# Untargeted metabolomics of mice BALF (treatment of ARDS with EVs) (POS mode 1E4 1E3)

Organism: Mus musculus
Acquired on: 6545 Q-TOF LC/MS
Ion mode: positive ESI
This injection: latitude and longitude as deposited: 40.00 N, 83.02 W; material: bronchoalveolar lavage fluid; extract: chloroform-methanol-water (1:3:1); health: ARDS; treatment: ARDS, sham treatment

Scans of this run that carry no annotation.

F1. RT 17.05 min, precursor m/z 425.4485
(71.0720; 3)
(71.0843; 4)
(85.1013; 9)
(158.1822; 2)
(186.2227; 27)
(214.2515; 18)
(313.2527; 2)
(344.8338; 1)
(393.0174; 2)
(425.4479; 100)

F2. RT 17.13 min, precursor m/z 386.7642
(80.9470; 4)
(83.0863; 4)
(86.0956; 23)
(113.0755; 4)
(125.0005; 4)
(163.0148; 4)
(293.1790; 4)
(293.9627; 4)
(295.1952; 100)
(296.1976; 23)

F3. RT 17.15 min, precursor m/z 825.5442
(85.1034; 6)
(86.0963; 25)
(124.0831; 6)
(146.9829; 13)
(398.0930; 6)
(441.2325; 6)
(488.3748; 8)
(698.4833; 28)
(756.5471; 7)
(757.5571; 100)

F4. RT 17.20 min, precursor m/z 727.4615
(59.0467; 6)
(111.8947; 1)
(184.0718; 2)
(455.9779; 2)
(479.3316; 1)
(481.2941; 2)
(663.4153; 1)
(709.0535; 1)
(723.9739; 1)
(727.4626; 100)

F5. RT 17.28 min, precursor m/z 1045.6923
(86.0984; 6)
(147.1012; 5)
(268.1753; 6)
(574.4822; 4)
(697.4749; 16)
(698.4802; 21)
(756.5514; 38)
(757.5549; 100)
(758.5593; 5)
(1045.6906; 42)

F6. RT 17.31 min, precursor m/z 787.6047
(184.0739; 100)
(185.0762; 11)
(363.3334; 5)
(365.0783; 2)
(787.6047; 22)

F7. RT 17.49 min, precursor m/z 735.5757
(86.0965; 3)
(184.0746; 100)
(185.0779; 13)
(735.5768; 10)

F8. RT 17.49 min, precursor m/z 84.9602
(56.9410; 23)
(56.9628; 12)
(84.9591; 100)

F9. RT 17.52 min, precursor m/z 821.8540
(188.2308; 1)
(341.3496; 7)
(342.3499; 1)
(481.5084; 11)
(482.5240; 2)
(756.5577; 1)
(820.3143; 1)
(821.8550; 100)

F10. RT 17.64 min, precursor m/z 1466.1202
(86.0971; 2)
(184.0741; 69)
(706.5395; 2)
(732.5547; 50)
(733.5541; 3)
(734.5701; 42)
(746.5731; 2)
(748.5754; 2)
(760.5843; 3)
(1466.1196; 100)

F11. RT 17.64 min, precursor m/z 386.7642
(54.9853; 2)
(71.0877; 3)
(86.0967; 14)
(109.0995; 4)
(162.9512; 3)
(163.0135; 3)
(222.0183; 3)
(294.1832; 8)
(295.1957; 100)
(296.1980; 6)

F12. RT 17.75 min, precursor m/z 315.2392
(57.0681; 13)
(69.0702; 3)
(131.1605; 2)
(251.0011; 4)
(251.1849; 100)
(251.2749; 3)
(264.8873; 5)
(269.1656; 5)
(283.1358; 11)

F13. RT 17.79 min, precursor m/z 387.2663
(86.0961; 19)
(125.0003; 5)
(145.9486; 3)
(162.9478; 4)
(163.0154; 3)
(166.0637; 2)
(259.1402; 3)
(295.1953; 100)
(296.1989; 13)
(297.2018; 2)

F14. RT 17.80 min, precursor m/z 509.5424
(85.1035; 2)
(271.2617; 1)
(305.7874; 1)
(327.2025; 10)
(332.0029; 1)
(470.7268; 4)
(477.0936; 1)
(486.0740; 2)
(494.4142; 1)
(509.5420; 100)

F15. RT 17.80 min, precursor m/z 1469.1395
(60.0815; 3)
(86.0962; 2)
(184.0742; 60)
(185.0757; 11)
(198.0908; 4)
(734.5732; 40)
(735.5754; 33)
(749.5881; 4)
(917.6373; 2)
(1469.1407; 100)

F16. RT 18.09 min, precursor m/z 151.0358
(86.9566; 23)
(88.9990; 6)
(116.9848; 5)
(118.9891; 28)
(119.0042; 10)
(120.9865; 6)
(122.9559; 6)
(124.1180; 6)
(133.0252; 61)
(151.0354; 100)

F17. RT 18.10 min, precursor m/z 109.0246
(56.9417; 3)
(76.9277; 7)
(76.9952; 9)
(79.0137; 23)
(79.0502; 2)
(92.9816; 3)
(95.0063; 3)
(98.1105; 2)
(109.0250; 100)

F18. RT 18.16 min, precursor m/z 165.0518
(56.9412; 34)
(84.9608; 22)
(86.9529; 28)
(88.9687; 100)
(102.9464; 27)
(103.0136; 70)
(117.0296; 72)
(132.9023; 38)
(133.0252; 33)
(147.0396; 32)

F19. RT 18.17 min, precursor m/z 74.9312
(58.9788; 1)
(64.9757; 5)
(66.4751; 7)
(74.9314; 100)

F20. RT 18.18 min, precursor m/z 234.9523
(129.0166; 7)
(154.9742; 10)
(184.8843; 11)
(190.9967; 9)
(203.0417; 6)
(216.9372; 13)
(216.9876; 5)
(217.0101; 5)
(225.9281; 8)
(234.9526; 100)

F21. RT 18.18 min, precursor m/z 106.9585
(59.0067; 48)
(60.9873; 8)
(62.9837; 9)
(74.9303; 100)
(74.9773; 4)
(75.0027; 57)
(77.0194; 11)
(88.9533; 10)
(89.0163; 12)
(97.9558; 10)

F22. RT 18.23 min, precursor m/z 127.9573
(51.9388; 17)
(61.0327; 4)
(72.9351; 10)
(81.9516; 94)
(97.0051; 46)
(99.9329; 25)
(100.9310; 14)
(111.9452; 51)
(116.9986; 16)
(127.9541; 100)

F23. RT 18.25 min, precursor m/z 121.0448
(56.9415; 9)
(59.0075; 32)
(62.9819; 24)
(64.9356; 8)
(72.9870; 34)
(75.0013; 25)
(78.9846; 8)
(88.9065; 11)
(88.9533; 100)
(89.0189; 22)

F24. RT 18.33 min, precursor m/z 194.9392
(84.9607; 16)
(116.9879; 10)
(148.9596; 8)
(160.9319; 11)
(162.9480; 17)
(163.0252; 15)
(177.0326; 21)
(177.9522; 6)
(178.9664; 19)
(194.9389; 100)

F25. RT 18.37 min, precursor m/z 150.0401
(84.9607; 55)
(87.9617; 20)
(102.9483; 40)
(104.9632; 38)
(116.9864; 20)
(117.9713; 73)
(117.9893; 60)
(119.9507; 26)
(119.9868; 53)
(150.0396; 100)

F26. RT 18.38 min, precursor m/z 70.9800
(70.9404; 9)
(70.9809; 62)
(71.0498; 100)
(71.3246; 1)

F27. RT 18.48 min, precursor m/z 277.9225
(214.0252; 15)
(245.8980; 20)
(245.9401; 13)
(246.0156; 12)
(246.0512; 23)
(246.9384; 16)
(259.9115; 13)
(259.9487; 7)
(260.9490; 12)
(277.9220; 100)

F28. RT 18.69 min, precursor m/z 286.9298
(84.9563; 14)
(178.9000; 15)
(222.9149; 15)
(224.9135; 34)
(236.9280; 36)
(236.9582; 16)
(244.8897; 19)
(250.9109; 97)
(250.9415; 28)
(268.9213; 100)

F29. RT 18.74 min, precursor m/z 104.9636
(60.9872; 77)
(68.9822; 41)
(72.9373; 100)
(74.9318; 29)
(74.9984; 27)
(76.9280; 58)
(80.9582; 23)
(84.9603; 35)
(86.9612; 41)
(100.9371; 26)

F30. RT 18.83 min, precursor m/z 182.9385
(84.9595; 41)
(90.9762; 12)
(118.9211; 48)
(125.1062; 12)
(132.9057; 24)
(133.0236; 35)
(136.9316; 100)
(148.9243; 20)
(150.9256; 15)
(150.9468; 19)

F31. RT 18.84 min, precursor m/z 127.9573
(51.9407; 100)
(52.9464; 63)
(65.0217; 40)
(79.0104; 54)
(96.9356; 34)
(97.9416; 33)
(99.9356; 50)
(100.9545; 76)
(109.0281; 82)
(111.9920; 59)

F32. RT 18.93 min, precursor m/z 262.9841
(84.9597; 100)
(148.9556; 24)
(156.8883; 44)
(166.9697; 28)
(186.8991; 37)
(212.9483; 70)
(218.9122; 24)
(226.9634; 27)
(244.9111; 48)
(244.9938; 26)

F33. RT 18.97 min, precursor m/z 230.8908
(84.9600; 11)
(134.9448; 12)
(140.9829; 22)
(156.8925; 20)
(186.9005; 15)
(196.9052; 10)
(198.9412; 100)
(198.9838; 54)
(212.9870; 17)
(230.8898; 71)

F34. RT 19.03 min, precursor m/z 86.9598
(58.9539; 2)
(58.9663; 4)
(59.0084; 7)
(63.9920; 5)
(68.9214; 3)
(68.9825; 100)
(84.9568; 5)
(86.9606; 63)

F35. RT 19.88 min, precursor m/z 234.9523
(81.9592; 38)
(84.9593; 32)
(145.0173; 25)
(170.9391; 15)
(172.8671; 15)
(184.8825; 16)
(198.9333; 87)
(212.1587; 22)
(216.8910; 23)
(216.9418; 100)

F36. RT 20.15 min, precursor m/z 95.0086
(62.9816; 5)
(64.9969; 6)
(76.9270; 13)
(76.9649; 18)
(84.9592; 9)
(92.9912; 11)
(95.0091; 100)

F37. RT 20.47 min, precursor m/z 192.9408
(62.9813; 5)
(84.9573; 13)
(146.9365; 14)
(146.9776; 7)
(158.9100; 12)
(160.9513; 14)
(174.9062; 6)
(174.9738; 13)
(175.0022; 6)
(192.9417; 100)

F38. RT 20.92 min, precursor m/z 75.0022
(60.9650; 14)
(60.9838; 6)
(66.3905; 2)
(75.0020; 100)

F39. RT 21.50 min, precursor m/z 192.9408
(68.9843; 25)
(84.9597; 100)
(100.9297; 24)
(132.9015; 13)
(142.9359; 21)
(146.9007; 15)
(146.9590; 19)
(156.9645; 17)
(164.8708; 19)
(174.9338; 13)

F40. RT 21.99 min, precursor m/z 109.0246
(76.9275; 19)
(76.9964; 23)
(79.0131; 56)
(80.9919; 43)
(83.9538; 17)
(90.9792; 10)
(91.0179; 15)
(95.0052; 19)
(99.9550; 18)
(109.0229; 100)

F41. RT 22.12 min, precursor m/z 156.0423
(110.9783; 66)
(112.0531; 100)
(112.0963; 4)
(119.9672; 16)
(119.9805; 4)
(128.9372; 65)
(128.9820; 3)
(137.9286; 39)
(146.9156; 72)

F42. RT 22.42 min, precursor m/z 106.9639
(58.9701; 10)
(59.0070; 65)
(60.9864; 44)
(70.9801; 10)
(75.0024; 100)
(77.0172; 20)
(88.9534; 89)
(88.9814; 29)
(89.0182; 32)
(103.0084; 6)

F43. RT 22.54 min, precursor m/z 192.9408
(84.9572; 8)
(128.9811; 3)
(146.9372; 18)
(146.9778; 25)
(160.9914; 5)
(161.0180; 4)
(174.9384; 10)
(174.9764; 17)
(175.0008; 14)
(192.9411; 100)

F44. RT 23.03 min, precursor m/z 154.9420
(84.9618; 10)
(90.9035; 12)
(122.9289; 20)
(123.0037; 100)
(124.9623; 12)
(136.9042; 11)
(136.9314; 94)
(136.9829; 26)
(145.9220; 11)
(154.9438; 24)

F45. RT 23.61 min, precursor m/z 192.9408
(128.9653; 14)
(146.9371; 15)
(146.9741; 6)
(160.9799; 6)
(161.0008; 4)
(174.9563; 8)
(174.9935; 13)
(175.0170; 4)
(176.9294; 5)
(192.9400; 100)

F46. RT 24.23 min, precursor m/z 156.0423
(62.9813; 32)
(78.9839; 47)
(96.0089; 25)
(98.9741; 81)
(107.9560; 93)
(112.0511; 48)
(118.9653; 37)
(124.9509; 37)
(138.9579; 25)
(156.0413; 100)

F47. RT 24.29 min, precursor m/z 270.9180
(204.9042; 4)
(206.8962; 13)
(224.8628; 3)
(238.9007; 5)
(252.8979; 6)
(252.9405; 17)
(252.9946; 10)
(261.8690; 15)
(261.9071; 15)
(270.9183; 100)

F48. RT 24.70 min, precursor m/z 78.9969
(60.9870; 42)
(76.9976; 9)
(78.9955; 100)

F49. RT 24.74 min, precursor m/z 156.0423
(55.0151; 32)
(78.9830; 58)
(82.9866; 36)
(88.9517; 29)
(94.9351; 67)
(106.9899; 33)
(119.9514; 43)
(120.9511; 78)
(125.9614; 42)
(156.0410; 100)

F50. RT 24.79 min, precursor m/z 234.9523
(84.9598; 20)
(88.9517; 11)
(116.9323; 17)
(159.8970; 11)
(160.9090; 15)
(170.9352; 23)
(188.9429; 10)
(190.8430; 13)
(198.9328; 100)
(207.8846; 16)

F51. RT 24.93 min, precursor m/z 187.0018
(105.9188; 7)
(148.9892; 6)
(154.9967; 9)
(156.9773; 27)
(166.9914; 7)
(168.8786; 14)
(168.9513; 41)
(168.9901; 23)
(169.9140; 6)
(187.0011; 100)
